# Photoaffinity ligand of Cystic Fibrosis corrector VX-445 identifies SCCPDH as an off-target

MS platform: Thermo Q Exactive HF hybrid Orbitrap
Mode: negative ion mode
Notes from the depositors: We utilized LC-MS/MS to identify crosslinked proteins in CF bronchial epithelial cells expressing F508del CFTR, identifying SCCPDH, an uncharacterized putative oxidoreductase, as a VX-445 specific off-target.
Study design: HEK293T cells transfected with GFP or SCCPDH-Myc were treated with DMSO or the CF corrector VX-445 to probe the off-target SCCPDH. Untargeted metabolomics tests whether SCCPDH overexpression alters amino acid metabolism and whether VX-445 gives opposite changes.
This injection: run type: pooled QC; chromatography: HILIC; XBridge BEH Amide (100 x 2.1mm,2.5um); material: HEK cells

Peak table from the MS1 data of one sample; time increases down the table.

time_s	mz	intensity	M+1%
366	622.892	1.1e5	-
366	725.376	7.4e4	12
366	974.829	2.8e4	-
366	826.855	2.1e5	-
366	951.499	2.9e4	-
366	623.394	2.8e4	-
367	690.880	2.4e5	14
367	521.913	9.4e4	-
367	759.370	9.4e4	-
367	1030.818	8.0e4	31
367	181.976	7.2e4	-
367	963.332	5.2e4	25
367	725.911	3.8e4	-
367	1042.482	2.7e4	-
367	974.161	3.6e4	-
367	1036.329	2.5e4	-
367	929.372	9.5e4	25
367	997.827	3.8e4	-
367	759.904	3.8e4	-
367	1042.507	2.7e4	-
367	997.157	2.6e4	-
367	894.843	1.9e5	-
367	521.981	4.7e4	-
367	657.388	4.5e4	-
367	963.867	3.8e4	-
367	1031.854	2.4e4	-
368	928.837	2.2e5	19
368	962.830	1.4e5	-
368	725.944	8.1e4	-
368	827.358	7.3e4	53
368	657.956	6.7e4	-
368	259.982	5.2e4	-
368	454.927	5.1e4	-
368	900.354	4.6e4	-
368	895.880	4.3e4	-
368	386.006	4.3e4	-
368	997.894	4.1e4	33
368	1042.148	3.9e4	-
368	1019.486	3.8e4	-
368	1031.320	3.1e4	-
368	657.421	2.9e4	-
368	996.824	1.7e5	-
368	895.378	1.1e5	-
368	725.409	8.5e4	-
368	1031.353	7.2e4	-
368	182.043	7.1e4	-
368	691.381	6.6e4	-
368	793.898	5.5e4	-
368	929.339	5.1e4	84
368	929.874	3.5e4	69
368	318.018	3.2e4	-
368	895.914	3.0e4	-
368	764.880	2.4e4	-
368	827.391	1.1e5	-
368	861.351	7.9e4	75
368	84.991	2.5e4	-
368	453.926	1.1e5	-
368	963.365	8.4e4	-
368	793.865	5.9e4	-
368	453.993	5.8e4	-
368	997.326	4.5e4	-
368	968.341	4.3e4	-
368	997.860	3.7e4	-
368	522.915	3.3e4	-
368	658.890	2.8e4	-
369	758.868	2.5e5	15
369	191.994	1.9e5	-
369	793.396	1.2e5	-
369	793.932	8.0e4	-
369	895.346	6.5e4	-
369	759.403	8.5e4	-
369	589.969	6.2e4	-
369	861.886	4.4e4	56
369	963.833	3.6e4	-
369	114.055	1.3e5	-
369	998.362	2.4e4	-
369	861.384	1.0e5	-
370	691.415	7.2e4	13
370	827.892	4.0e4	-
370	963.900	3.1e4	-
370	1031.888	3.0e4	-
370	181.071	2.3e5	-
370	929.907	6.2e4	-
370	832.367	5.0e4	-
370	866.360	4.9e4	-
370	934.883	3.2e4	-
370	832.902	3.7e4	-
371	764.379	4.3e4	25
371	827.926	3.2e4	-
371	1002.335	2.7e4	-
371	798.908	3.2e4	-
371	215.159	1.3e5	-
371	798.373	5.4e4	-
371	866.895	3.8e4	-
371	900.889	3.0e4	-
371	764.914	2.7e4	-
372	667.908	7.5e4	-
372	730.385	4.8e4	-
372	871.871	4.1e4	-
372	696.391	3.2e4	-
372	79.957	3.4e4	-
372	735.896	6.6e4	16
372	803.884	5.4e4	-
372	112.988	4.3e4	-
373	531.932	9.7e4	-
373	599.920	7.6e4	-
373	152.119	6.8e4	-
373	215.159	1.8e5	8
373	463.944	9.3e4	9
373	395.957	9.2e4	-
373	208.072	2.6e4	-
374	327.970	9.0e4	-
374	555.097	3.4e4	-
374	419.122	3.3e4	-
374	623.085	2.8e4	-
374	487.110	3.5e4	-
374	228.080	2.5e4	-
375	163.060	3.9e4	-
376	182.074	1.8e5	3
376	183.075	3.9e4	-
377	179.055	2.4e5	-
377	295.064	5.0e4	-
378	271.103	7.5e4	12
378	132.867	1.1e5	-
378	326.903	2.6e4	-
379	217.048	2.0e5	7
379	134.864	7.7e4	-
379	244.067	3.5e4	-
380	132.867	1.3e5	-
380	134.865	4.8e4	-
380	136.862	3.5e4	-
382	190.928	5.8e4	-
382	157.011	3.0e4	-
382	394.890	2.7e4	-
384	235.926	5.1e4	-
388	180.059	2.4e4	21
389	269.088	6.6e4	11
389	242.052	6.4e4	8
389	71.014	5.1e4	-
389	119.034	5.1e4	-
389	164.956	3.2e4	-
390	161.045	4.8e4	-
390	102.956	3.5e4	-
390	293.049	5.1e4	-
390	143.034	3.0e4	-
391	217.029	8.9e4	-
391	101.024	3.7e4	-
396	514.673	7.8e4	38
398	211.001	7.1e4	-
398	129.975	4.7e4	-
402	261.073	3.1e4	-
404	245.043	3.6e4	-
408	134.864	6.0e4	-
408	136.862	3.2e4	-
409	299.098	2.7e4	-
410	325.065	5.5e4	-
410	285.073	2.7e4	-
410	146.965	5.8e4	-
410	303.083	1.3e5	12
411	134.865	3.8e4	-
411	132.867	1.1e5	-
412	302.099	2.7e4	-
413	334.025	3.0e4	-
413	266.037	3.3e4	-
413	188.020	2.5e4	-
414	198.049	2.1e5	6
414	351.101	5.1e4	-
414	250.021	2.8e4	-
414	215.039	4.6e4	-
414	436.165	4.8e4	15
415	545.253	3.9e4	19
416	676.323	3.3e4	-
417	171.946	2.5e4	-
418	133.013	1.4e5	-
418	107.024	5.5e4	-
418	261.131	1.6e5	9
418	785.411	5.0e4	34
418	523.271	4.0e4	-
419	392.201	7.9e4	-
419	654.341	7.4e4	26
419	131.058	3.8e4	-
419	261.064	3.6e4	-
419	274.974	3.3e4	-
420	226.083	1.1e5	-
420	94.995	3.9e4	-
420	112.051	1.5e5	6
420	105.019	5.5e4	-
420	319.002	2.7e4	-
421	124.006	4.7e4	-
421	136.862	3.7e4	-
421	337.044	3.4e4	-
421	138.970	2.7e4	-
421	84.009	2.5e4	-
422	635.264	5.0e4	19
422	273.017	3.1e4	-
422	289.068	2.5e4	-
422	504.194	2.4e4	-
422	373.124	5.1e4	-
422	147.029	3.0e4	-
422	239.087	1.2e5	9
